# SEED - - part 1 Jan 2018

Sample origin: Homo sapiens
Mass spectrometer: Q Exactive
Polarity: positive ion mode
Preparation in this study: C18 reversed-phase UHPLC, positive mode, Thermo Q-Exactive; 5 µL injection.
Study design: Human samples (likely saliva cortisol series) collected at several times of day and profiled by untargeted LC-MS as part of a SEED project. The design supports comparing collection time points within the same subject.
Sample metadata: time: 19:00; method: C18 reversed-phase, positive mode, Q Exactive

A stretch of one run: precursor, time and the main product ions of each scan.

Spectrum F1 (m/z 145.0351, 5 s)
msms = [(84.9597,999),(122.0191,777),(102.9702,294),(120.9807,163),(97.0076,69),(121.9661,68),(56.9652,47)]

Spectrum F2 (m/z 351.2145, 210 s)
msms = [(351.2143,999),(333.2021,48),(70.0654,23),(169.1409,21),(71.9572,20),(86.0966,20),(73.0535,20),(101.1383,19),(59.0377,19)]

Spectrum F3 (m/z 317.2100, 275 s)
msms = [(317.2087,999),(109.1013,111),(95.0857,84),(237.1847,70),(78.9665,58),(119.9907,53)]

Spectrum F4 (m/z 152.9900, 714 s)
msms = [(88.0042,999),(89.0019,720),(97.0095,465),(98.0072,322),(115.9639,182),(100.0141,176),(111.0201,137),(112.0178,135),(101.0110,129),(133.9745,122),(117.9594,121),(135.9700,86),(138.9800,73),(140.9753,58)]

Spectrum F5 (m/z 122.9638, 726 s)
msms = [(79.0180,999),(88.0231,377),(56.9652,331),(70.0128,166)]

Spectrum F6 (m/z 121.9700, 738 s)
msms = [(79.0180,999),(88.0232,782),(56.9652,317),(121.9661,118),(70.0128,108),(62.9294,80),(97.0285,39)]
